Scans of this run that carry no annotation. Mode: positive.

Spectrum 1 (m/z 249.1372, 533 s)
mass/charge:
77.0378, 81.0360, 85.0622, 91.0550, 93.0704, 103.0532, 107.0492, 109.0282, 119.0483, 121.0645, 122.0657, 131.0491, 149.0570, 150.0585
rel. int.:
20, 10, 25, 69, 71, 21, 26, 9, 21, 100, 11, 16, 52, 10

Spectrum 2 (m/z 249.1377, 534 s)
mass/charge:
77.0359, 83.0477, 85.0639, 91.0547, 93.0696, 95.0176, 103.0539, 107.0500, 119.0459, 121.0649, 122.0689, 147.0819, 149.0624, 150.0682
rel. int.:
8, 12, 27, 56, 82, 10, 11, 16, 9, 100, 11, 8, 44, 7

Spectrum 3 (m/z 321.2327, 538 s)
mass/charge:
79.0539, 81.0698, 93.0703, 95.0849, 97.0649, 107.0855, 109.1005, 119.0851, 121.0999, 123.1186, 133.1021, 135.1166, 175.1470, 193.1647
rel. int.:
16, 31, 46, 100, 15, 63, 33, 38, 21, 14, 41, 31, 33, 14

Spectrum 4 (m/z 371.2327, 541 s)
mass/charge:
81.0696, 93.0694, 95.0845, 105.0697, 107.0857, 109.1014, 119.0861, 121.1021, 123.1156, 133.1022, 147.1160, 173.1323, 301.2159, 302.2176
rel. int.:
73, 63, 80, 39, 69, 65, 60, 43, 100, 45, 48, 44, 68, 37

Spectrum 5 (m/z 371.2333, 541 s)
mass/charge:
81.0699, 93.0695, 95.0856, 107.0849, 109.1027, 119.0859, 121.1026, 123.1158, 133.1007, 145.1002, 147.1159, 231.1373, 301.2161, 319.2240
rel. int.:
89, 68, 82, 100, 43, 56, 52, 88, 44, 38, 70, 38, 64, 48

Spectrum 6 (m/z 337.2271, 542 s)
mass/charge:
81.0695, 93.0703, 95.0858, 107.0847, 109.1004, 119.0855, 121.1019, 123.1167, 131.0857, 133.1006, 135.1178, 145.1009, 147.1176, 159.1174
rel. int.:
55, 61, 52, 85, 52, 48, 44, 100, 31, 54, 46, 52, 34, 31

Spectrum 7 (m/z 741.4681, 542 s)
mass/charge:
141.1256, 193.0818, 229.1910, 235.1210, 302.2157, 317.2267, 319.2251, 320.2316, 337.2375, 338.2434, 339.2582, 371.2426, 372.2449, 373.2440
rel. int.:
1, 1, 1, 1, 1, 2, 7, 1, 31, 5, 5, 100, 17, 2

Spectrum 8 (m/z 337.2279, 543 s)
mass/charge:
79.0542, 81.0691, 93.0704, 95.0864, 105.0694, 107.0861, 109.1013, 119.0859, 121.1022, 123.1168, 133.1007, 135.1156, 145.1029, 147.1171
rel. int.:
34, 68, 53, 53, 40, 77, 61, 45, 58, 100, 71, 48, 32, 49

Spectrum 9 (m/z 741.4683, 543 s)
mass/charge:
123.1132, 137.0910, 141.1257, 299.2041, 301.2173, 319.2245, 325.2265, 337.2340, 338.2413, 339.2546, 353.2418, 371.2409, 372.2490, 373.2481
rel. int.:
3, 2, 1, 1, 3, 7, 2, 30, 7, 6, 4, 100, 22, 2

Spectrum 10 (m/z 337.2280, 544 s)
mass/charge:
81.0690, 93.0700, 95.0860, 107.0857, 109.1007, 119.0851, 121.1016, 123.1158, 131.0858, 133.1016, 135.1186, 145.1019, 147.1171, 159.1174
rel. int.:
90, 70, 76, 94, 100, 70, 78, 98, 44, 64, 53, 46, 55, 46

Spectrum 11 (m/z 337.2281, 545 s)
mass/charge:
69.0693, 81.0685, 83.0842, 93.0717, 95.0863, 105.0685, 107.0858, 109.1006, 119.0863, 121.1001, 123.1169, 133.1011, 135.1172, 147.1163
rel. int.:
41, 60, 47, 57, 100, 43, 92, 76, 41, 65, 76, 70, 59, 65

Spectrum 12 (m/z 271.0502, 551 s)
mass/charge:
67.0506, 81.0714, 95.0831, 107.0864, 115.0632, 119.0524, 137.1019, 137.1304, 145.0997, 147.1293, 153.0117, 167.1046
rel. int.:
49, 79, 62, 64, 60, 98, 41, 100, 46, 43, 80, 50

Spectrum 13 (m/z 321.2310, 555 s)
mass/charge:
67.0535, 69.0691, 81.0711, 93.0697, 95.0857, 107.0849, 109.1010, 119.0855, 121.0997, 133.1009, 135.1158, 147.1163, 161.1330, 175.1466
rel. int.:
30, 32, 62, 51, 100, 67, 65, 41, 36, 33, 50, 36, 38, 33

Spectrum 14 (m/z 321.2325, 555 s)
mass/charge:
81.0707, 93.0714, 95.0856, 107.0874, 109.0997, 119.0873, 121.1012, 123.1172, 133.0991, 135.1164, 137.0996, 147.1188, 161.1345, 303.2344
rel. int.:
55, 35, 100, 49, 71, 23, 54, 33, 31, 35, 27, 26, 26, 30

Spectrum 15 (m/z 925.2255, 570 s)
mass/charge:
163.0344, 164.0398, 325.0948, 326.0911, 419.2271, 437.0836, 455.0962, 456.1005, 456.1874, 617.1461, 779.1741, 780.1841, 780.2888, 920.0938
rel. int.:
31, 7, 16, 12, 6, 23, 100, 27, 11, 12, 64, 21, 14, 8

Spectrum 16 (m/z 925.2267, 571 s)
mass/charge:
163.0389, 325.0881, 326.0877, 369.6602, 436.1437, 437.0757, 455.0960, 456.1036, 457.0919, 617.1495, 617.2101, 779.1758, 780.1777, 781.1747
rel. int.:
32, 26, 8, 5, 5, 13, 100, 18, 7, 9, 8, 72, 33, 8

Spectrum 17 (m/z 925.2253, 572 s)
mass/charge:
163.0389, 164.0373, 325.0926, 425.0950, 437.0850, 455.0933, 456.1022, 456.2094, 457.0951, 457.1427, 779.1803, 779.4009, 780.1896, 781.1850
rel. int.:
29, 7, 27, 8, 8, 100, 30, 6, 8, 8, 84, 6, 32, 9

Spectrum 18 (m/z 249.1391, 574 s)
mass/charge:
69.0688, 79.0549, 83.0494, 91.0544, 93.0693, 95.0137, 105.0711, 107.0847, 108.0883, 117.0659, 119.0863, 135.1186, 136.1154, 143.0871
rel. int.:
13, 15, 19, 33, 86, 15, 17, 100, 14, 11, 18, 65, 17, 13

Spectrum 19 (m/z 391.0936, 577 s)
mass/charge:
155.0574, 195.1256, 256.1845, 330.0753, 346.0538, 361.0460, 375.0603, 376.0815, 376.1491, 377.0812
rel. int.:
11, 16, 11, 13, 13, 16, 14, 100, 19, 18

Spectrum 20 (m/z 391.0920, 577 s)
mass/charge:
191.0938, 257.1164, 320.6716, 330.0738, 331.0662, 346.0618, 358.0683, 359.0791, 361.0597, 362.0622, 375.0688, 376.0789, 377.0820, 389.0703
rel. int.:
8, 6, 6, 17, 12, 6, 17, 8, 33, 6, 25, 100, 20, 6

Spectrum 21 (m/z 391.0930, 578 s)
mass/charge:
287.0558, 302.0760, 330.0672, 330.1327, 331.0705, 346.0668, 347.0724, 358.0717, 359.0777, 361.0560, 362.0545, 375.0710, 376.0788, 377.0794
rel. int.:
6, 5, 20, 5, 8, 6, 11, 22, 7, 30, 8, 26, 100, 23

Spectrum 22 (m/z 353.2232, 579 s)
mass/charge:
81.0712, 93.0698, 95.0846, 107.0855, 109.1010, 119.0876, 121.1004, 123.1171, 133.1015, 135.1153, 145.1001, 147.1167, 159.1156, 173.1298
rel. int.:
75, 82, 99, 100, 90, 58, 55, 89, 59, 58, 54, 63, 65, 53

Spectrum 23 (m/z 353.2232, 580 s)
mass/charge:
81.0689, 93.0696, 95.0858, 105.0704, 107.0850, 109.1014, 119.0842, 121.1011, 123.1154, 133.1015, 135.1163, 145.1003, 159.1163, 161.1327
rel. int.:
58, 69, 83, 50, 100, 84, 45, 68, 97, 49, 53, 51, 51, 45

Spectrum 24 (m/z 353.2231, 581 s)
mass/charge:
81.0697, 93.0692, 95.0852, 107.0847, 109.1014, 119.0881, 121.1005, 123.1161, 145.1006, 147.1164, 159.1169, 161.1320, 173.1327, 299.2041
rel. int.:
57, 59, 70, 89, 97, 53, 70, 100, 45, 47, 47, 54, 48, 39

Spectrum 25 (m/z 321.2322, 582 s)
mass/charge:
81.0703, 93.0701, 95.0854, 105.0706, 107.0850, 109.1023, 119.0859, 121.1009, 133.1015, 135.1166, 147.1151, 159.1162, 161.1319, 175.1475
rel. int.:
53, 37, 100, 35, 52, 47, 46, 44, 34, 63, 38, 41, 41, 50

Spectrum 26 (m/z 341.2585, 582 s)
mass/charge:
81.0686, 93.0695, 95.0843, 105.0689, 107.0855, 109.1014, 119.0864, 121.1014, 123.1173, 133.1006, 135.1168, 145.0989, 147.1171, 161.1341
rel. int.:
77, 76, 88, 35, 100, 70, 88, 62, 34, 67, 62, 37, 45, 48

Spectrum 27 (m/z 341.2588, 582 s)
mass/charge:
81.0704, 93.0705, 95.0851, 107.0850, 109.1007, 119.0851, 121.1003, 123.1180, 133.0995, 135.1148, 145.1018, 147.1173, 149.1318, 161.1301
rel. int.:
79, 72, 100, 98, 93, 62, 91, 46, 64, 75, 38, 51, 46, 43

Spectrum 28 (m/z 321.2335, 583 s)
mass/charge:
81.0704, 93.0696, 95.0860, 105.0706, 107.0844, 109.1012, 119.0865, 121.1016, 133.0990, 135.1178, 149.1321, 161.1300, 175.1468, 303.2331
rel. int.:
57, 65, 100, 41, 85, 58, 36, 58, 37, 55, 37, 52, 47, 42

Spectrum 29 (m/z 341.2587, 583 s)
mass/charge:
69.0699, 79.0540, 81.0692, 93.0707, 95.0855, 105.0701, 107.0858, 109.1008, 119.0850, 121.0996, 123.1174, 133.1012, 135.1159, 147.1164
rel. int.:
26, 30, 64, 50, 100, 35, 59, 74, 34, 46, 33, 31, 48, 30

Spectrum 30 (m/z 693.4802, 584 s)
mass/charge:
303.2247, 305.2424, 317.2155, 321.2393, 322.2514, 323.2466, 335.2225, 337.2378, 339.2547, 341.2693, 342.2688, 353.2275, 354.2376, 355.2460
rel. int.:
11, 19, 9, 50, 13, 29, 21, 12, 24, 100, 19, 77, 21, 27

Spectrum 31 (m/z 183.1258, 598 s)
mass/charge:
67.0553, 69.0693, 73.0310, 79.0542, 81.0700, 82.0734, 95.0854, 105.0708, 109.0999, 123.1188, 137.1323, 155.1442
rel. int.:
7, 12, 6, 12, 100, 7, 68, 7, 18, 5, 26, 5

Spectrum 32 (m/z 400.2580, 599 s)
mass/charge:
93.0688, 95.0816, 99.0799, 241.1918, 251.1828, 269.1914, 287.1977, 297.1859, 315.1960, 316.2019, 333.2066, 334.2084, 347.2218, 365.2246
rel. int.:
26, 21, 46, 21, 18, 33, 42, 36, 88, 25, 100, 29, 33, 21

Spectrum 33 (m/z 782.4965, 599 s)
mass/charge:
333.2200, 365.2320, 365.3766, 366.2407, 367.2294, 383.2431, 383.4124, 384.2465, 385.2457, 400.2678, 401.2772, 483.0123
rel. int.:
3, 57, 2, 13, 2, 100, 2, 24, 3, 38, 6, 2

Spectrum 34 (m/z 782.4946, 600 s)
mass/charge:
177.0539, 333.2097, 365.2325, 366.2340, 367.2328, 383.2418, 383.4667, 384.2471, 385.2568, 385.3277, 400.2702, 401.2647, 402.2650, 412.7550
rel. int.:
2, 4, 63, 20, 4, 100, 3, 28, 4, 3, 39, 9, 2, 2

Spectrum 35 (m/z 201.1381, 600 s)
mass/charge:
67.0533, 69.0704, 79.0573, 81.0700, 82.0715, 85.0643, 93.0680, 95.0854, 105.0717, 109.1006, 121.0985, 137.1320, 147.1180, 155.1400
rel. int.:
16, 18, 5, 100, 7, 8, 8, 70, 10, 16, 6, 33, 7, 7

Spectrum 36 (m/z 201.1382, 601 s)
mass/charge:
67.0539, 69.0696, 77.0362, 79.0534, 81.0698, 82.0726, 85.0667, 95.0854, 99.0799, 105.0684, 109.1015, 137.1316, 138.1370, 155.1445
rel. int.:
10, 30, 6, 14, 100, 4, 9, 95, 6, 14, 15, 29, 5, 6

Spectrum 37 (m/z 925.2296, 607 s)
mass/charge:
163.0377, 325.0874, 326.0990, 327.1292, 425.0709, 437.0916, 437.1739, 438.0881, 455.1007, 456.0966, 457.1046, 583.1251, 779.1743, 780.1948
rel. int.:
35, 24, 13, 6, 12, 19, 7, 7, 100, 23, 7, 5, 17, 14

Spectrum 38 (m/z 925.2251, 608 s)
mass/charge:
71.0465, 147.0605, 163.0411, 309.1180, 325.0882, 326.1090, 437.0865, 439.1070, 455.0948, 455.3142, 456.1013, 456.1943, 779.1793, 780.1701
rel. int.:
9, 6, 27, 5, 37, 6, 11, 5, 100, 5, 26, 5, 30, 13

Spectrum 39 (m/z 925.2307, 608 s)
mass/charge:
163.0375, 325.0918, 425.0829, 437.0794, 438.1093, 455.0944, 456.1037, 457.1332, 571.1128, 779.1827, 779.3055, 780.1976, 781.1747, 781.2487
rel. int.:
43, 31, 8, 14, 6, 100, 30, 7, 5, 20, 9, 10, 6, 5

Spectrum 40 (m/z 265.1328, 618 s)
mass/charge:
83.0484, 91.0511, 105.0707, 107.0831, 119.0821, 137.1415, 146.1077, 147.0829, 148.0913, 149.0955, 159.0733, 186.0996, 187.0693, 201.1909
rel. int.:
100, 10, 11, 12, 16, 6, 6, 7, 8, 8, 7, 5, 7, 5

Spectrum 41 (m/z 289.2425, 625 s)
mass/charge:
67.0545, 69.0690, 81.0705, 93.0707, 95.0863, 107.0857, 109.1014, 119.0861, 121.1006, 133.1013, 135.1179, 149.1323, 161.1315, 163.1461
rel. int.:
27, 25, 100, 61, 82, 62, 45, 27, 54, 26, 47, 28, 30, 27

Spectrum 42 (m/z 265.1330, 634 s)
mass/charge:
83.0490, 83.0827, 84.0532, 95.0645, 105.0665, 107.0828, 109.0612, 111.0408, 123.0777, 131.0791, 135.0790, 149.0914, 161.0591, 219.1317
rel. int.:
100, 5, 5, 5, 5, 8, 15, 5, 9, 4, 10, 5, 4, 6

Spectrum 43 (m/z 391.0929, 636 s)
mass/charge:
200.1147, 328.1017, 329.0354, 333.0598, 334.0550, 343.0179, 358.0789, 358.1568, 359.0812, 361.0546, 362.0609, 375.0681, 376.0777, 377.0964
rel. int.:
11, 9, 9, 35, 9, 12, 35, 16, 13, 67, 11, 46, 100, 25

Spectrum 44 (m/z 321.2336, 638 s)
mass/charge:
79.0544, 81.0707, 93.0715, 95.0862, 107.0870, 109.1012, 121.1007, 123.1169, 133.1022, 135.1164, 147.1176, 149.1315, 161.1322, 175.1463
rel. int.:
35, 60, 49, 100, 46, 75, 64, 45, 46, 44, 33, 52, 39, 41

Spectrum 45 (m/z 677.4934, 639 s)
mass/charge:
109.0979, 149.1277, 163.1450, 257.2212, 275.2345, 276.2370, 277.2531, 303.2311, 304.2333, 305.2485, 321.2409, 322.2430, 323.2549, 324.2640
rel. int.:
8, 9, 9, 23, 17, 10, 9, 93, 21, 34, 100, 32, 56, 10

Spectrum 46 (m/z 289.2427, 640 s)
mass/charge:
67.0547, 81.0704, 93.0707, 95.0856, 105.0710, 107.0854, 109.1021, 119.0863, 121.1021, 123.1164, 135.1155, 147.1168, 149.1332, 163.1517
rel. int.:
30, 100, 55, 95, 41, 54, 70, 41, 54, 29, 37, 33, 29, 31

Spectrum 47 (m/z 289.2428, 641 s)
mass/charge:
79.0538, 81.0700, 93.0706, 95.0852, 105.0689, 107.0864, 109.1006, 119.0842, 121.1013, 123.1162, 133.1001, 135.1182, 147.1167, 149.1331
rel. int.:
36, 100, 65, 97, 44, 67, 99, 34, 67, 35, 31, 37, 46, 41

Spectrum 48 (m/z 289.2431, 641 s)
mass/charge:
67.0545, 81.0700, 93.0709, 95.0857, 105.0691, 107.0853, 109.1015, 119.0865, 121.1009, 123.1182, 135.1168, 147.1160, 159.1147, 161.1314
rel. int.:
25, 100, 45, 78, 30, 81, 55, 34, 64, 32, 41, 43, 28, 36

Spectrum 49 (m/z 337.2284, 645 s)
mass/charge:
67.0527, 81.0681, 93.0697, 95.0855, 107.0848, 109.1015, 119.0852, 121.1028, 133.1021, 135.1174, 145.1006, 147.1179, 149.0960, 159.1155
rel. int.:
25, 40, 69, 67, 100, 32, 74, 34, 44, 95, 35, 26, 26, 43

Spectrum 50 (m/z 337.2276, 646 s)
mass/charge:
81.0686, 91.0554, 93.0715, 95.0856, 105.0698, 107.0852, 109.1004, 119.0857, 121.1024, 133.1010, 135.1163, 145.1023, 147.1174, 159.1174
rel. int.:
32, 23, 44, 91, 37, 95, 31, 65, 36, 33, 100, 37, 28, 28

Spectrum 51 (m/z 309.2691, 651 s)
mass/charge:
67.0554, 69.0705, 81.0702, 93.0695, 95.0851, 107.0846, 109.1037, 121.1019, 123.1165, 133.1073, 135.1172, 147.1168, 149.1331, 161.1305
rel. int.:
21, 22, 71, 36, 100, 42, 56, 25, 42, 18, 32, 16, 16, 20

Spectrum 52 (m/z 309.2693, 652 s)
mass/charge:
67.0540, 69.0710, 79.0547, 81.0703, 83.0855, 93.0719, 95.0856, 97.1007, 107.0851, 109.1017, 121.1017, 123.1172, 135.1173, 149.1326
rel. int.:
30, 28, 20, 79, 24, 30, 100, 20, 39, 66, 41, 37, 38, 28

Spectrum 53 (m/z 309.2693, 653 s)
mass/charge:
67.0534, 69.0700, 79.0549, 81.0698, 83.0857, 93.0708, 95.0858, 97.1016, 107.0851, 109.1012, 121.1022, 123.1176, 135.1180, 149.1328
rel. int.:
34, 30, 20, 82, 23, 34, 100, 18, 41, 65, 32, 34, 40, 31

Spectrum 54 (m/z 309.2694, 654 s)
mass/charge:
67.0548, 69.0703, 79.0552, 81.0702, 83.0863, 93.0698, 95.0860, 97.1023, 107.0854, 109.1004, 121.1015, 123.1182, 135.1173, 149.1316
rel. int.:
25, 30, 16, 70, 32, 35, 100, 18, 42, 79, 38, 31, 32, 26

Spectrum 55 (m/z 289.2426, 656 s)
mass/charge:
79.0541, 81.0701, 93.0696, 95.0857, 105.0705, 107.0859, 109.1016, 119.0856, 121.1009, 123.1146, 133.1013, 135.1178, 147.1178, 149.1318
rel. int.:
27, 100, 66, 87, 38, 68, 60, 41, 64, 39, 26, 34, 33, 42

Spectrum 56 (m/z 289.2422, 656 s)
mass/charge:
81.0698, 93.0693, 95.0857, 105.0704, 107.0862, 109.1012, 119.0856, 121.1011, 123.1185, 133.1007, 135.1157, 147.1178, 149.1331, 161.1333
rel. int.:
100, 59, 89, 43, 85, 76, 45, 84, 50, 45, 38, 31, 36, 30

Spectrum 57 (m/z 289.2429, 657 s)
mass/charge:
79.0535, 81.0696, 93.0702, 95.0861, 105.0710, 107.0852, 109.1010, 119.0848, 121.1010, 123.1169, 133.1008, 135.1175, 149.1321, 161.1305
rel. int.:
31, 100, 58, 76, 36, 65, 56, 34, 60, 37, 28, 36, 37, 27

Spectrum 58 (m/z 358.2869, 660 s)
mass/charge:
93.0697, 95.0858, 109.1015, 113.0958, 121.1016, 135.1168, 139.1129, 159.1154, 161.1330, 173.1348, 175.1462, 229.1940, 269.2246, 287.2379
rel. int.:
38, 62, 52, 49, 100, 43, 35, 33, 69, 34, 44, 39, 36, 81

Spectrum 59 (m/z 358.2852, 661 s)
mass/charge:
81.0705, 95.0860, 107.0846, 109.1022, 113.0959, 121.1011, 133.1018, 135.1175, 147.1156, 161.1319, 175.1477, 229.1936, 269.2278, 287.2359
rel. int.:
36, 72, 44, 56, 44, 100, 33, 41, 53, 55, 41, 37, 42, 79

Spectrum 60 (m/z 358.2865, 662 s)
mass/charge:
81.0699, 93.0701, 95.0857, 105.0685, 107.0853, 109.1012, 113.0962, 121.1017, 135.1163, 147.1171, 161.1321, 173.1329, 269.2247, 287.2357
rel. int.:
37, 37, 75, 37, 41, 48, 50, 92, 63, 57, 68, 36, 47, 100

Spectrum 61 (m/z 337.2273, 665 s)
mass/charge:
81.0698, 83.0849, 93.0686, 95.0843, 105.0698, 107.0855, 109.1002, 119.0851, 121.1002, 123.1155, 133.1020, 147.1155, 161.1329, 301.2152
rel. int.:
58, 53, 100, 92, 39, 70, 86, 68, 57, 38, 51, 50, 51, 47

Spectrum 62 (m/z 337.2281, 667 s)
mass/charge:
81.0696, 83.0852, 93.0703, 95.0853, 107.0853, 109.1015, 119.0863, 121.1000, 123.1172, 133.1016, 135.1174, 147.1192, 149.1320, 161.1318
rel. int.:
96, 74, 61, 82, 100, 97, 43, 62, 56, 46, 60, 64, 47, 57

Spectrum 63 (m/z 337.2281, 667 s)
mass/charge:
69.0692, 81.0700, 83.0852, 93.0696, 95.0848, 97.1016, 107.0863, 109.1007, 119.0860, 121.1014, 123.1166, 133.1009, 147.1168, 159.1164
rel. int.:
36, 87, 47, 63, 80, 45, 79, 100, 46, 49, 54, 52, 72, 43

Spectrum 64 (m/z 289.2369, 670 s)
mass/charge:
67.0535, 69.0705, 79.0544, 81.0699, 93.0697, 95.0856, 107.0860, 109.1012, 121.1008, 123.1162, 133.0999, 135.1178, 147.1155, 149.1319
rel. int.:
32, 29, 31, 96, 44, 100, 66, 50, 57, 31, 29, 39, 33, 42

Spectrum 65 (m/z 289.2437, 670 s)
mass/charge:
79.0530, 81.0716, 93.0703, 95.0855, 105.0709, 107.0859, 109.1013, 119.0853, 121.1031, 123.1199, 133.0997, 135.1178, 149.1342, 163.1459
rel. int.:
21, 74, 58, 100, 29, 49, 66, 38, 41, 25, 24, 33, 44, 26

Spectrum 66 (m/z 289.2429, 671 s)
mass/charge:
67.0536, 81.0689, 93.0695, 95.0857, 105.0678, 107.0865, 109.1015, 119.0845, 121.1010, 123.1155, 133.1010, 135.1161, 147.1192, 161.1317
rel. int.:
25, 82, 64, 100, 29, 50, 64, 39, 56, 29, 37, 44, 35, 25

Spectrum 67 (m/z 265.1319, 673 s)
mass/charge:
81.0695, 83.0490, 85.0652, 91.0526, 93.0688, 95.0109, 95.0848, 105.0709, 107.0862, 119.0861, 121.0985, 123.0763, 143.0862, 163.0726
rel. int.:
14, 100, 9, 9, 17, 9, 10, 17, 15, 12, 8, 9, 9, 8

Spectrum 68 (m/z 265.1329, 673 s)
mass/charge:
83.0498, 85.0642, 93.0685, 95.0815, 97.0686, 105.0671, 107.0847, 119.0831, 121.0615, 123.0746, 135.0777, 147.0840, 149.0603, 163.0751
rel. int.:
100, 13, 19, 10, 8, 10, 17, 11, 10, 9, 15, 9, 13, 8

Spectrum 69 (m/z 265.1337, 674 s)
mass/charge:
81.0716, 83.0484, 84.0536, 93.0693, 109.1003, 119.0827, 123.0808, 131.0856, 135.0783, 135.1127, 143.0830, 145.1009, 147.0784, 163.0724
rel. int.:
7, 100, 8, 10, 7, 12, 7, 7, 9, 12, 7, 9, 13, 7

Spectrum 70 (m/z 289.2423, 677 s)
mass/charge:
67.0537, 79.0545, 81.0686, 93.0702, 95.0847, 105.0709, 107.0852, 109.1017, 119.0866, 121.1020, 123.1178, 133.1017, 135.1172, 159.1171
rel. int.:
25, 25, 94, 59, 100, 34, 65, 68, 35, 59, 35, 34, 42, 24

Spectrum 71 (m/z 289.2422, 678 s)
mass/charge:
69.0699, 81.0698, 93.0699, 95.0857, 105.0694, 107.0852, 109.1004, 119.0855, 121.1007, 123.1170, 133.1024, 135.1171, 147.1172, 161.1324
rel. int.:
32, 100, 84, 84, 38, 69, 70, 41, 86, 31, 31, 34, 40, 34

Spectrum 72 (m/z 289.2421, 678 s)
mass/charge:
81.0695, 93.0694, 95.0859, 105.0697, 107.0852, 109.1012, 119.0868, 121.1015, 123.1182, 133.1001, 135.1170, 149.1320, 161.1335, 163.1473
rel. int.:
78, 54, 100, 39, 64, 56, 30, 63, 32, 32, 41, 31, 22, 30

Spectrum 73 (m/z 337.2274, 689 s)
mass/charge:
69.0699, 81.0689, 83.0859, 95.0855, 105.0695, 107.0850, 109.1015, 121.1021, 123.1164, 133.1011, 135.1154, 147.1173, 149.1327, 157.1011
rel. int.:
41, 66, 73, 100, 52, 69, 58, 71, 48, 51, 48, 57, 40, 38

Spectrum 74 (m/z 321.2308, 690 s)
mass/charge:
67.0533, 81.0682, 93.0704, 95.0847, 107.0869, 109.1001, 119.0856, 121.1012, 131.0864, 133.1008, 135.1190, 147.1155, 149.1317, 159.1175
rel. int.:
25, 94, 70, 100, 55, 54, 52, 94, 27, 46, 34, 39, 36, 26

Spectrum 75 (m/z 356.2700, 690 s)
mass/charge:
81.0678, 95.0850, 107.0825, 109.1019, 121.1009, 123.1156, 133.1002, 135.1167, 137.0973, 139.1116, 147.1222, 227.1772, 301.2155, 303.2295
rel. int.:
25, 47, 36, 27, 100, 24, 26, 32, 24, 24, 25, 23, 22, 28

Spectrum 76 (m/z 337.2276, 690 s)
mass/charge:
81.0702, 83.0852, 93.0702, 95.0860, 97.1008, 107.0859, 109.0999, 121.1006, 123.1170, 145.0987, 147.1170, 149.1314, 159.1167, 301.2138
rel. int.:
82, 57, 46, 100, 37, 65, 69, 54, 69, 41, 49, 43, 38, 47

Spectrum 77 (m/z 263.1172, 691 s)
mass/charge:
57.0724, 83.0498, 85.0635, 95.0115, 95.0838, 107.0860, 111.0440, 119.0862, 121.1042, 133.0954, 135.0774, 153.0912, 179.0656, 217.1222
rel. int.:
8, 8, 100, 35, 11, 10, 67, 15, 11, 12, 10, 10, 15, 11

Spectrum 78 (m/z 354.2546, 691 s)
mass/charge:
81.0694, 83.0857, 93.0686, 95.0846, 109.1023, 121.1025, 123.1179, 135.1157, 147.1157, 149.1324, 255.2113, 301.2158, 319.2243, 337.2437
rel. int.:
29, 28, 31, 47, 30, 56, 29, 35, 36, 37, 26, 86, 100, 27

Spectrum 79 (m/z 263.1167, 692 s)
mass/charge:
79.0503, 83.0462, 85.0639, 91.0540, 93.0692, 95.0127, 97.0289, 105.0688, 111.0443, 119.0876, 131.0900, 147.0868, 153.0927, 179.0694
rel. int.:
7, 11, 100, 12, 9, 37, 14, 20, 90, 15, 10, 12, 8, 9

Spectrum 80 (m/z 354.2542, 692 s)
mass/charge:
81.0697, 83.0868, 95.0848, 107.0842, 109.1020, 121.1006, 123.1148, 133.1010, 135.1186, 149.1301, 273.2212, 301.2149, 319.2253, 337.2373
rel. int.:
27, 32, 41, 26, 26, 42, 30, 26, 29, 32, 26, 99, 100, 36

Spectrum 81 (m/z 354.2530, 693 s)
mass/charge:
81.0693, 83.0861, 95.0848, 109.0995, 121.0995, 123.1173, 133.1014, 147.1162, 161.1312, 255.2125, 273.2198, 301.2175, 319.2271, 337.2361
rel. int.:
31, 26, 31, 33, 39, 28, 29, 30, 22, 25, 27, 100, 90, 44

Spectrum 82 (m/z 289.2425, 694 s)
mass/charge:
81.0701, 93.0699, 95.0864, 105.0700, 107.0850, 109.1016, 119.0870, 121.0988, 123.1162, 135.1187, 147.1180, 149.1300, 161.1305, 163.1470
rel. int.:
91, 69, 100, 49, 75, 72, 41, 86, 41, 39, 42, 45, 34, 33

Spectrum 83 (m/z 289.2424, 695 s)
mass/charge:
81.0695, 93.0702, 95.0862, 105.0686, 107.0858, 109.1010, 119.0855, 121.1017, 133.0999, 135.1151, 147.1150, 149.1315, 161.1359, 201.1640
rel. int.:
90, 53, 100, 51, 59, 86, 35, 54, 28, 45, 35, 28, 28, 29

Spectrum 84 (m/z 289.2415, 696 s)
mass/charge:
67.0548, 81.0708, 93.0702, 95.0857, 105.0692, 107.0865, 109.1005, 121.1020, 123.1180, 133.0992, 135.1148, 147.1148, 149.1309, 161.1333
rel. int.:
32, 68, 59, 100, 40, 68, 51, 73, 45, 29, 39, 34, 34, 36

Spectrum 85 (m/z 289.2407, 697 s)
mass/charge:
69.0689, 81.0698, 93.0696, 95.0851, 105.0691, 107.0845, 109.1013, 119.0858, 121.1015, 133.0995, 135.1208, 145.1009, 147.1156, 161.1315
rel. int.:
33, 100, 60, 73, 42, 66, 45, 38, 54, 30, 38, 30, 33, 38

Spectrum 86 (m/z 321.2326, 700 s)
mass/charge:
81.0697, 93.0698, 95.0845, 105.0694, 107.0851, 109.1000, 119.0840, 121.1009, 123.1160, 133.0995, 135.1166, 147.1152, 149.1331, 159.1195
rel. int.:
60, 62, 77, 50, 59, 100, 50, 58, 37, 37, 53, 62, 35, 29

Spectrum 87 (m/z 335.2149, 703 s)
mass/charge:
81.0699, 83.0851, 93.0712, 95.0857, 107.0837, 109.1008, 119.0855, 121.1026, 123.1175, 133.1010, 135.1156, 145.1002, 147.1181, 161.1311
rel. int.:
48, 57, 42, 81, 100, 61, 56, 67, 67, 46, 44, 49, 59, 48

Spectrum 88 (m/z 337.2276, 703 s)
mass/charge:
81.0696, 83.0846, 93.0702, 95.0850, 105.0698, 107.0856, 109.1011, 119.0855, 121.1012, 123.1184, 133.1013, 147.1165, 173.1319, 301.2196
rel. int.:
68, 46, 45, 100, 42, 65, 75, 54, 56, 54, 48, 50, 42, 35

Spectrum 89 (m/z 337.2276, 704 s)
mass/charge:
81.0688, 83.0848, 93.0694, 95.0851, 105.0694, 107.0846, 109.1010, 119.0861, 121.0999, 123.1168, 133.1006, 145.1011, 147.1177, 159.1161
rel. int.:
60, 32, 46, 100, 31, 66, 57, 45, 61, 61, 40, 31, 49, 36

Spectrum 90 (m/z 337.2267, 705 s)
mass/charge:
81.0699, 83.0858, 93.0697, 95.0853, 107.0852, 109.1011, 119.0848, 121.1000, 123.1162, 133.1010, 145.1012, 147.1176, 149.1314, 161.1317
rel. int.:
60, 40, 46, 100, 54, 45, 47, 55, 40, 36, 40, 45, 40, 33

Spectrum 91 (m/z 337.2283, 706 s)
mass/charge:
81.0694, 83.0847, 93.0700, 95.0858, 105.0697, 107.0858, 109.1009, 119.0859, 121.1008, 123.1173, 133.1010, 147.1158, 149.1307, 301.2163
rel. int.:
68, 42, 59, 100, 38, 74, 69, 40, 62, 50, 49, 63, 40, 45

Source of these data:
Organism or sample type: Eremophila abietina
Acquired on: micrOTOF-Q II
Run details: setting: eremean; phylogenetic clade: h11; material: leaf extract
Data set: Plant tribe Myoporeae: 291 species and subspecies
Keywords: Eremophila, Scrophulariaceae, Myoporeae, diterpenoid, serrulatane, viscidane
